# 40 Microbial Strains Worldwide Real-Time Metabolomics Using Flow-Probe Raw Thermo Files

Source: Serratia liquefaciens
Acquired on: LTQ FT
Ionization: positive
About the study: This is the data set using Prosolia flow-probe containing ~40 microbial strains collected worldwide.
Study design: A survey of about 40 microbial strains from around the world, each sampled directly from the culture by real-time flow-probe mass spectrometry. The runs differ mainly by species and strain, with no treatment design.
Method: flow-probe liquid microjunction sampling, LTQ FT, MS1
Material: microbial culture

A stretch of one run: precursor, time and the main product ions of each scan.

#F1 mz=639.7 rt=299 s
```
(321.2 603)
(322.2 130)
(323.2 88)
(324.2 78)
(339.2 215)
(347.2 198)
(349.3 111)
(357.2 403)
(358.2 75)
(365.2 119)
(383.2 139)
(393.3 124)
(419.3 326)
(603.3 999)
(604.4 269)
(620.3 392)
(621.4 990)
(622.4 281)
```

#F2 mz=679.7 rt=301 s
```
(347.2 167)
(348.2 38)
(360.3 36)
(365.2 94)
(377.3 392)
(378.3 447)
(379.3 111)
(383.2 166)
(395.3 144)
(396.3 173)
(397.3 40)
(433.3 135)
(643.2 176)
(644.4 47)
(659.4 60)
(660.3 999)
(661.4 366)
(662.4 99)
```

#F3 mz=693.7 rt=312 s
```
(375.2 999)
(376.3 248)
(377.2 434)
(378.2 562)
(379.3 131)
(393.2 310)
(394.2 95)
(395.3 163)
(396.2 204)
(411.2 649)
(412.2 180)
(419.3 544)
(420.3 116)
(657.3 913)
(658.4 249)
(674.3 705)
(675.4 917)
(676.4 303)
```

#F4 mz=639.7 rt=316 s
```
(321.2 603)
(322.2 122)
(323.2 89)
(324.2 79)
(339.2 219)
(347.2 203)
(349.2 104)
(357.2 417)
(365.2 88)
(383.2 153)
(393.3 111)
(419.3 333)
(602.7 94)
(603.4 970)
(604.4 267)
(620.4 405)
(621.3 999)
(622.4 311)
```

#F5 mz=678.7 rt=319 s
```
(347.2 53)
(359.3 80)
(360.3 31)
(365.2 31)
(377.3 867)
(378.2 239)
(379.2 47)
(383.2 60)
(395.2 326)
(396.2 91)
(433.3 56)
(643.3 60)
(659.3 999)
(660.3 333)
(661.3 105)
```

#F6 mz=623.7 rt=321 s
```
(305.2 70)
(323.2 551)
(324.2 85)
(331.2 40)
(341.2 199)
(342.2 27)
(349.2 388)
(350.3 73)
(351.3 79)
(367.2 154)
(368.2 28)
(369.2 34)
(377.2 30)
(587.4 22)
(604.5 75)
(605.3 999)
(606.3 232)
```

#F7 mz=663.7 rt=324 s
```
(303.2 35)
(307.4 24)
(331.2 134)
(332.2 22)
(349.2 999)
(350.2 160)
(367.2 408)
(368.2 60)
(377.2 114)
(378.3 23)
(395.2 40)
(521.4 26)
(618.0 22)
(627.3 26)
(644.6 134)
(645.3 688)
(646.3 204)
```

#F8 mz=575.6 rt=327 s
```
(219.2 191)
(233.1 240)
(237.1 824)
(247.1 230)
(251.2 359)
(265.2 999)
(266.2 91)
(293.2 157)
(321.2 396)
(501.3 442)
(502.4 144)
(519.4 95)
(556.2 98)
(557.1 282)
(558.1 199)
(565.5 110)
(566.0 85)
(566.7 89)
```

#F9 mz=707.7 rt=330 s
```
(357.4 58)
(365.3 65)
(375.3 999)
(376.2 230)
(393.2 383)
(394.3 95)
(411.2 737)
(412.2 164)
(429.4 62)
(433.3 527)
(434.3 135)
(565.4 208)
(653.6 42)
(671.4 756)
(672.4 229)
(688.2 133)
(689.3 636)
(690.4 289)
```

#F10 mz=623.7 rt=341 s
```
(305.2 66)
(323.2 551)
(324.2 102)
(331.2 44)
(341.2 185)
(342.2 30)
(349.2 401)
(350.2 88)
(351.2 92)
(352.3 24)
(367.2 154)
(368.2 31)
(369.3 33)
(377.2 25)
(587.2 21)
(604.6 92)
(605.3 999)
(606.3 279)
```

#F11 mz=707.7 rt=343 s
```
(357.4 53)
(365.3 70)
(375.2 999)
(376.3 190)
(393.2 344)
(394.2 102)
(411.2 717)
(412.2 164)
(429.3 74)
(433.3 522)
(434.3 125)
(565.4 186)
(671.4 687)
(672.4 251)
(688.1 82)
(689.3 567)
(690.3 293)
(691.4 52)
```

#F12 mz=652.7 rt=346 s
```
(333.2 40)
(335.4 23)
(351.3 454)
(352.3 129)
(353.3 21)
(359.2 25)
(369.2 166)
(370.2 42)
(377.2 360)
(378.2 117)
(379.2 22)
(395.3 146)
(396.2 37)
(617.3 27)
(633.3 999)
(634.2 359)
(635.3 90)
```

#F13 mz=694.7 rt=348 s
```
(375.3 706)
(376.3 210)
(377.3 98)
(378.3 92)
(379.3 90)
(393.2 266)
(394.2 90)
(397.3 57)
(411.3 490)
(412.2 140)
(419.3 406)
(420.3 107)
(657.3 843)
(658.3 363)
(659.4 65)
(675.3 999)
(676.4 346)
(677.4 88)
```

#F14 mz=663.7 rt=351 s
```
(303.3 33)
(307.3 29)
(331.2 131)
(349.2 999)
(350.2 196)
(367.2 434)
(368.2 71)
(377.2 101)
(378.3 27)
(395.2 37)
(627.2 27)
(644.3 47)
(645.3 751)
(646.3 228)
```

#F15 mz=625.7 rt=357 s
```
(323.2 188)
(324.2 188)
(333.2 73)
(337.2 65)
(341.3 62)
(342.3 65)
(349.2 93)
(350.3 152)
(351.2 840)
(352.2 174)
(367.3 36)
(368.3 52)
(369.2 306)
(370.2 64)
(589.4 33)
(606.3 999)
(607.3 969)
(608.4 218)
```

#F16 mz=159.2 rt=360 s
```
(69.8 132)
(96.9 26)
(112.8 132)
(113.9 44)
(114.9 999)
(115.8 41)
(130.9 23)
(131.9 24)
(140.9 103)
```

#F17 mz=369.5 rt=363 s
```
(114.9 110)
(115.9 28)
(156.9 22)
(158.0 44)
(306.2 58)
(350.3 266)
(351.2 999)
(352.2 167)
```

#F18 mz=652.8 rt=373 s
```
(333.2 43)
(351.3 422)
(352.3 120)
(353.2 22)
(359.3 32)
(369.2 146)
(370.3 45)
(377.3 332)
(378.2 103)
(395.2 121)
(396.2 36)
(617.5 28)
(633.3 999)
(634.3 297)
(635.4 69)
```

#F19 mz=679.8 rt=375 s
```
(347.2 151)
(348.2 31)
(360.3 46)
(365.2 79)
(377.2 373)
(378.2 490)
(379.2 113)
(383.2 158)
(384.2 33)
(395.2 130)
(396.2 192)
(397.2 50)
(433.3 116)
(643.4 190)
(644.4 52)
(660.3 999)
(661.3 385)
(662.4 104)
```

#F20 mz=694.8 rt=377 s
```
(375.3 646)
(376.3 196)
(377.3 119)
(378.3 125)
(379.3 89)
(393.3 264)
(394.3 75)
(395.3 54)
(411.3 483)
(412.2 135)
(419.3 378)
(420.3 104)
(657.3 796)
(658.3 326)
(674.5 76)
(675.4 999)
(676.4 326)
(677.5 76)
```

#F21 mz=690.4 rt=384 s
```
(331.3 44)
(347.1 49)
(359.2 147)
(365.2 88)
(377.2 987)
(378.2 47)
(395.2 393)
(509.1 199)
(527.1 351)
(528.1 93)
(549.4 999)
(569.2 39)
(629.2 299)
(630.2 73)
(671.0 147)
(671.6 102)
(672.4 125)
(673.3 664)
```

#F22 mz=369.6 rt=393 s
```
(114.9 92)
(115.9 22)
(156.9 23)
(157.9 32)
(306.2 58)
(350.2 146)
(351.2 999)
(352.2 215)
```

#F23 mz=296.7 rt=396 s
```
(152.0 108)
(225.0 132)
(250.1 107)
(251.1 141)
(252.2 171)
(253.0 206)
(254.1 238)
(255.1 88)
(266.1 183)
(268.0 260)
(269.1 240)
(278.1 908)
(279.0 999)
(280.1 161)
(286.3 90)
(287.0 158)
(287.6 120)
(288.1 124)
```

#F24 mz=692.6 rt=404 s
```
(359.3 101)
(360.3 30)
(375.3 338)
(377.2 999)
(378.2 271)
(379.2 37)
(393.2 127)
(395.3 386)
(396.3 85)
(411.3 253)
(419.3 204)
(550.4 186)
(551.4 31)
(657.3 277)
(673.3 730)
(674.4 257)
(675.4 261)
(676.4 32)
```

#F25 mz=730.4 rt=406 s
```
(447.4 110)
(509.1 136)
(569.3 142)
(588.4 274)
(589.5 111)
(606.4 91)
(615.4 275)
(648.8 92)
(671.3 160)
(685.1 168)
(686.2 999)
(687.2 146)
(693.2 142)
(699.6 75)
(711.2 830)
(712.2 527)
(713.4 135)
(720.5 80)
```

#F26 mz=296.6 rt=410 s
```
(97.9 102)
(225.0 149)
(250.1 113)
(251.1 109)
(252.0 194)
(253.0 187)
(254.1 218)
(255.1 99)
(266.1 179)
(267.0 124)
(268.1 211)
(269.1 218)
(274.8 102)
(277.2 96)
(278.0 999)
(279.1 827)
(280.1 142)
(287.4 168)
```

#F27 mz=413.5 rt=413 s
```
(174.0 36)
(349.3 57)
(350.3 29)
(376.3 25)
(377.2 26)
(394.2 158)
(395.2 999)
(396.2 124)
```

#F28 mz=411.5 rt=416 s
```
(173.0 49)
(174.0 49)
(348.2 413)
(349.3 108)
(365.2 57)
(366.2 31)
(367.1 26)
(368.1 21)
(375.3 186)
(376.3 50)
(392.2 54)
(393.2 999)
(394.2 221)
(395.2 28)
(402.0 21)
```

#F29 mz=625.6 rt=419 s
```
(323.2 112)
(324.2 126)
(333.2 72)
(337.2 70)
(341.2 45)
(342.2 48)
(349.3 68)
(350.3 102)
(351.2 746)
(352.3 137)
(355.3 25)
(368.3 35)
(369.2 260)
(370.2 34)
(589.3 37)
(606.2 509)
(607.2 999)
(608.2 227)
```

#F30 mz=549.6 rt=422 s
```
(219.1 207)
(225.0 376)
(233.1 265)
(237.1 999)
(238.1 121)
(239.0 387)
(251.1 300)
(293.2 162)
(361.1 101)
(475.3 252)
(504.1 164)
(505.1 177)
(506.1 112)
(519.2 139)
(530.2 267)
(531.2 651)
(532.2 362)
(540.6 120)
```

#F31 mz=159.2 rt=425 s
```
(69.8 162)
(96.9 28)
(111.9 23)
(112.9 159)
(113.9 70)
(114.9 999)
(115.9 60)
(129.9 34)
(130.9 45)
(131.9 46)
(140.8 144)
(141.9 36)
```

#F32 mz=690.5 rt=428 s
```
(331.2 48)
(335.3 50)
(347.2 46)
(359.3 162)
(365.0 74)
(377.3 999)
(378.4 43)
(395.2 393)
(509.1 186)
(527.1 337)
(528.1 72)
(549.4 710)
(629.2 282)
(630.2 67)
(655.3 40)
(671.2 155)
(672.2 135)
(673.3 562)
```

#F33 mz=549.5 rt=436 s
```
(219.2 167)
(225.0 306)
(233.2 281)
(237.1 999)
(238.2 140)
(239.1 374)
(251.2 342)
(293.2 142)
(361.1 106)
(475.2 213)
(493.3 107)
(504.9 181)
(506.0 120)
(519.2 194)
(530.1 353)
(531.1 577)
(532.2 416)
(540.0 118)
```

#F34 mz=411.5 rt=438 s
```
(173.1 57)
(174.0 58)
(261.2 22)
(280.0 21)
(348.2 454)
(349.3 116)
(365.2 70)
(366.3 29)
(375.3 179)
(376.3 64)
(382.0 21)
(392.1 57)
(393.2 999)
(394.2 298)
(395.2 26)
(401.5 21)
(402.4 24)
```

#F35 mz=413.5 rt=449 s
```
(174.0 44)
(349.3 65)
(350.3 28)
(376.2 26)
(377.3 32)
(394.2 157)
(395.2 999)
(396.2 130)
```

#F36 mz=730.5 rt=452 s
```
(569.2 52)
(575.5 154)
(588.5 66)
(589.5 999)
(615.5 70)
(669.1 30)
(670.2 27)
(671.3 34)
(683.4 27)
(685.1 69)
(686.2 277)
(687.4 70)
(693.0 50)
(699.1 28)
(711.2 231)
(712.1 208)
(713.2 53)
(714.3 33)
```

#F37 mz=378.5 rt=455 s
```
(114.9 618)
(115.8 138)
(243.1 73)
(245.1 63)
(263.2 153)
(264.1 36)
(280.2 83)
(306.2 62)
(331.3 32)
(332.3 418)
(333.3 130)
(335.2 210)
(336.3 61)
(350.2 151)
(351.3 50)
(359.2 999)
(360.2 371)
(361.1 134)
```

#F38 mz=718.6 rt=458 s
```
(563.4 811)
(564.5 28)
(575.5 114)
(576.4 999)
(577.4 691)
(578.5 37)
(636.1 32)
(637.2 47)
(657.9 30)
(673.0 63)
(674.2 83)
(675.3 46)
(680.9 28)
(687.0 36)
(688.0 47)
(699.1 147)
(700.2 163)
(701.3 110)
```

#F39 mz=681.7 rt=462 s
```
(347.2 159)
(348.3 203)
(349.2 743)
(350.3 141)
(367.2 233)
(378.2 121)
(379.2 123)
(383.2 147)
(384.3 167)
(385.3 460)
(433.3 419)
(434.3 248)
(644.2 447)
(645.3 725)
(646.3 237)
(662.3 999)
(663.4 834)
(664.4 264)
```

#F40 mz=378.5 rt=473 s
```
(114.9 562)
(115.9 121)
(243.0 86)
(245.1 71)
(263.1 153)
(264.2 32)
(280.2 69)
(290.2 28)
(306.4 61)
(332.2 404)
(333.2 122)
(335.2 189)
(336.3 54)
(350.2 144)
(351.2 49)
(359.2 999)
(360.3 318)
(361.2 123)
```

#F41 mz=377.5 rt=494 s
```
(114.9 531)
(115.8 124)
(243.1 74)
(245.1 65)
(263.1 128)
(280.2 65)
(306.2 55)
(315.3 28)
(331.2 30)
(332.3 387)
(333.1 32)
(335.3 173)
(336.3 39)
(348.2 31)
(350.2 135)
(358.2 137)
(359.2 999)
(360.2 275)
```

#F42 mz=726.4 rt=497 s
```
(443.2 25)
(563.3 43)
(585.5 128)
(627.3 40)
(645.1 27)
(665.3 33)
(680.1 25)
(681.1 51)
(682.2 75)
(683.3 999)
(689.3 33)
(690.1 25)
(694.8 39)
(696.1 38)
(707.1 212)
(707.9 114)
(708.5 91)
(709.4 55)
```

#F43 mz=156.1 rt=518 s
```
(73.8 90)
(96.7 50)
(98.8 54)
(109.9 145)
(110.9 47)
(111.8 999)
(112.8 55)
(114.8 49)
(115.9 24)
(126.8 42)
(127.8 44)
(128.9 45)
(129.8 50)
(136.8 114)
(137.9 110)
(138.8 59)
```

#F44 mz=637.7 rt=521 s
```
(305.2 78)
(323.2 602)
(324.2 106)
(337.2 207)
(341.2 245)
(345.1 113)
(349.3 53)
(351.3 144)
(355.2 83)
(369.3 55)
(377.2 99)
(593.4 129)
(594.4 63)
(601.9 56)
(607.2 52)
(618.2 97)
(619.3 999)
(620.2 323)
```

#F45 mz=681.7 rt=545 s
```
(347.2 158)
(348.2 183)
(349.2 897)
(350.2 177)
(367.2 299)
(378.3 139)
(383.2 146)
(384.2 178)
(385.2 585)
(433.3 514)
(434.3 233)
(644.3 477)
(645.3 925)
(646.3 256)
(662.3 999)
(662.8 273)
(663.4 811)
(664.4 334)
```

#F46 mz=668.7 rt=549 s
```
(349.2 493)
(350.3 124)
(351.3 64)
(352.3 61)
(353.3 56)
(367.2 171)
(375.3 168)
(385.2 301)
(386.2 75)
(393.3 138)
(411.2 101)
(419.3 232)
(420.3 77)
(631.3 891)
(632.4 280)
(649.3 999)
(650.3 323)
(651.4 84)
```

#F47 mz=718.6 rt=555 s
```
(563.4 789)
(564.6 55)
(575.5 100)
(576.4 980)
(577.4 999)
(637.1 46)
(645.0 42)
(672.9 55)
(674.1 73)
(675.1 42)
(681.0 55)
(687.1 51)
(688.1 45)
(688.8 44)
(699.1 195)
(700.1 182)
(700.8 79)
(701.4 109)
```

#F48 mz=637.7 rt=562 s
```
(305.2 87)
(323.2 657)
(324.3 105)
(337.2 208)
(341.2 242)
(345.2 108)
(349.3 49)
(351.2 158)
(355.3 93)
(369.3 56)
(377.3 110)
(593.3 132)
(594.2 71)
(601.2 78)
(607.1 60)
(618.3 98)
(619.3 999)
(620.3 311)
```

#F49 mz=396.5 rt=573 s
```
(114.9 37)
(332.3 66)
(334.3 146)
(377.2 999)
(378.2 297)
(379.2 53)
```

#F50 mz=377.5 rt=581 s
```
(114.9 492)
(115.9 108)
(243.0 85)
(245.2 56)
(263.1 132)
(280.1 80)
(306.2 52)
(331.2 34)
(332.2 372)
(335.2 167)
(336.3 53)
(347.1 32)
(348.1 41)
(350.2 145)
(358.2 135)
(359.2 999)
(360.2 290)
(368.2 32)
```

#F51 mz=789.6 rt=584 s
```
(508.3 28)
(539.4 23)
(593.4 999)
(594.4 347)
(605.4 167)
(606.4 63)
(607.5 31)
(729.3 21)
(757.4 204)
(758.5 106)
(759.5 35)
(770.3 53)
(771.4 108)
(772.5 43)
(774.3 84)
(775.5 29)
```

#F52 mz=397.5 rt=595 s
```
(157.9 57)
(333.2 71)
(334.3 499)
(335.3 23)
(351.2 34)
(378.2 999)
(379.2 261)
(380.2 41)
```

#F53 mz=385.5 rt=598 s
```
(114.9 127)
(173.0 44)
(174.0 106)
(339.2 43)
(340.2 44)
(341.1 38)
(342.2 37)
(348.2 37)
(349.2 120)
(350.3 51)
(355.1 51)
(356.0 45)
(358.1 34)
(366.2 256)
(367.2 999)
(368.2 302)
(375.2 42)
(376.1 36)
```

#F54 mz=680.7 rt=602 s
```
(347.2 209)
(349.3 245)
(365.2 128)
(367.2 85)
(377.3 157)
(378.2 179)
(379.2 206)
(383.2 191)
(385.2 164)
(396.3 69)
(397.2 74)
(433.3 283)
(643.3 364)
(644.4 120)
(645.3 173)
(661.3 999)
(662.4 257)
(663.4 224)
```

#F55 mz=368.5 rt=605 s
```
(114.9 193)
(156.9 34)
(254.2 26)
(270.2 21)
(279.2 25)
(297.0 23)
(304.3 38)
(306.2 72)
(322.2 22)
(323.2 37)
(325.1 20)
(333.3 23)
(339.2 33)
(349.2 579)
(350.2 234)
(351.2 999)
(352.3 30)
```

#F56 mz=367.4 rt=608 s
```
(114.9 165)
(115.9 52)
(251.2 30)
(270.2 33)
(279.2 28)
(304.2 65)
(320.2 39)
(321.2 42)
(322.2 67)
(323.1 50)
(324.1 28)
(338.1 41)
(339.1 56)
(340.2 42)
(348.2 207)
(349.2 999)
(350.2 295)
(357.8 38)
```

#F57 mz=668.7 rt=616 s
```
(349.2 402)
(350.3 108)
(351.3 74)
(352.3 54)
(367.2 178)
(375.3 156)
(385.2 258)
(386.2 73)
(393.3 126)
(411.3 100)
(419.3 204)
(420.3 71)
(631.3 718)
(632.3 294)
(633.3 53)
(649.4 999)
(650.4 267)
(651.4 85)
```

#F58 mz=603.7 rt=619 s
```
(233.1 229)
(251.2 296)
(261.3 223)
(265.2 364)
(279.2 460)
(321.3 246)
(441.0 171)
(529.4 298)
(543.0 690)
(544.1 164)
(558.1 138)
(559.2 236)
(568.2 117)
(573.2 283)
(574.2 119)
(584.3 502)
(585.2 999)
(586.1 707)
```

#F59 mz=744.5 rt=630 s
```
(589.5 175)
(602.3 155)
(603.4 692)
(653.1 61)
(683.1 56)
(698.0 81)
(699.2 218)
(700.3 999)
(701.4 288)
(707.2 89)
(708.2 95)
(712.9 53)
(713.7 87)
(714.9 50)
(725.2 544)
(725.9 236)
(726.5 347)
(727.3 115)
```

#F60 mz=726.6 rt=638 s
```
(470.2 22)
(563.5 52)
(585.4 128)
(627.3 34)
(681.2 37)
(682.3 52)
(683.3 999)
(684.4 143)
(689.2 42)
(690.0 38)
(695.0 24)
(696.0 40)
(707.1 143)
(707.9 127)
(708.4 73)
(709.0 65)
(709.5 28)
(710.8 27)
```

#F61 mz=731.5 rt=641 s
```
(569.2 38)
(575.4 65)
(589.4 999)
(590.5 133)
(671.0 49)
(684.8 21)
(686.0 24)
(687.4 44)
(694.9 25)
(712.2 87)
(713.2 107)
(714.3 33)
```

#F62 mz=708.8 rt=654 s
```
(357.4 43)
(365.3 50)
(375.3 943)
(376.3 243)
(377.3 52)
(393.2 374)
(394.2 119)
(411.3 696)
(412.3 190)
(429.3 50)
(433.3 495)
(434.3 170)
(671.4 999)
(672.4 324)
(673.4 60)
(689.4 927)
(690.4 345)
(691.5 131)
```

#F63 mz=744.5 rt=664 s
```
(487.2 39)
(589.5 83)
(602.4 140)
(603.4 262)
(629.4 43)
(669.5 49)
(683.4 65)
(698.1 81)
(699.2 164)
(700.3 999)
(701.3 295)
(707.2 53)
(707.9 108)
(713.1 52)
(714.0 68)
(725.2 417)
(726.1 433)
(727.3 107)
```

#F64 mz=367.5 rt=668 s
```
(114.9 183)
(115.8 59)
(251.2 29)
(252.3 42)
(279.2 31)
(304.3 61)
(320.3 44)
(321.2 36)
(322.2 56)
(323.1 58)
(324.1 35)
(338.2 35)
(339.2 59)
(340.2 37)
(348.2 220)
(349.2 999)
(350.2 343)
(351.3 34)
```

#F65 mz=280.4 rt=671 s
```
(97.9 35)
(127.9 32)
(152.0 37)
(221.0 25)
(235.0 25)
(236.0 39)
(237.0 35)
(239.0 46)
(245.1 31)
(251.1 25)
(252.0 69)
(253.1 52)
(261.2 155)
(262.0 550)
(263.0 201)
(264.9 999)
(267.0 29)
(271.1 30)
```

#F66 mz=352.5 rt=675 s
```
(114.9 739)
(115.9 206)
(236.2 52)
(237.2 77)
(254.2 122)
(263.1 48)
(272.1 174)
(280.2 110)
(306.2 332)
(307.2 96)
(309.2 237)
(310.3 69)
(324.1 49)
(333.2 999)
(334.2 442)
(335.1 192)
(336.4 65)
(344.1 69)
```

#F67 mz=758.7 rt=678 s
```
(506.1 220)
(515.2 375)
(587.2 377)
(596.2 885)
(596.8 261)
(603.4 488)
(616.4 193)
(617.5 239)
(668.1 505)
(668.8 194)
(677.2 999)
(678.0 317)
(714.2 411)
(715.2 275)
(728.2 258)
(739.4 714)
(740.4 599)
(741.3 190)
```

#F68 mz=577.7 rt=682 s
```
(233.3 153)
(237.1 235)
(238.2 187)
(239.1 152)
(251.2 276)
(265.3 638)
(266.2 332)
(308.3 205)
(321.3 258)
(322.3 224)
(502.4 295)
(503.5 182)
(532.9 249)
(534.1 187)
(547.0 267)
(558.5 509)
(559.4 999)
(560.3 516)
```

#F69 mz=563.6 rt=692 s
```
(233.1 161)
(239.0 246)
(251.1 191)
(280.1 183)
(281.3 52)
(306.1 259)
(307.2 70)
(375.1 64)
(409.1 326)
(410.2 61)
(435.1 82)
(476.3 61)
(489.2 52)
(519.1 32)
(527.0 34)
(544.0 40)
(545.3 999)
(546.3 280)
```

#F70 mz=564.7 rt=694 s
```
(233.2 262)
(239.0 355)
(240.0 66)
(251.1 381)
(252.2 48)
(280.1 295)
(306.1 275)
(307.2 126)
(308.1 144)
(313.3 51)
(409.2 442)
(410.2 51)
(435.1 79)
(476.2 63)
(489.4 93)
(545.3 999)
(546.3 392)
(547.3 571)
```

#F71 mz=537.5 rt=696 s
```
(262.1 52)
(280.1 525)
(281.2 67)
(409.2 147)
(410.2 30)
(450.3 60)
(475.2 39)
(476.3 23)
(501.2 30)
(507.2 31)
(518.1 34)
(519.2 999)
(520.2 340)
```

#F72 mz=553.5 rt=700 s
```
(296.1 57)
(425.1 470)
(426.1 80)
(471.1 55)
(496.3 57)
(507.2 62)
(508.0 105)
(509.0 122)
(510.1 85)
(515.9 54)
(517.0 87)
(522.1 79)
(523.3 107)
(524.2 84)
(534.1 360)
(535.1 999)
(536.1 413)
(544.4 69)
```

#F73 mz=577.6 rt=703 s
```
(233.2 239)
(237.1 454)
(238.1 385)
(239.1 181)
(247.2 222)
(251.2 355)
(252.2 190)
(265.2 871)
(266.1 518)
(321.3 429)
(322.3 220)
(502.4 432)
(503.5 286)
(541.0 156)
(547.2 271)
(558.3 333)
(559.1 999)
(560.2 486)
```

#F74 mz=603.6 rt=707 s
```
(233.2 187)
(251.2 236)
(261.3 203)
(265.2 381)
(279.2 394)
(321.4 179)
(441.0 150)
(529.5 235)
(542.9 555)
(558.0 149)
(559.1 192)
(560.1 116)
(567.1 163)
(573.2 242)
(574.2 146)
(584.2 306)
(585.2 999)
(586.2 488)
```
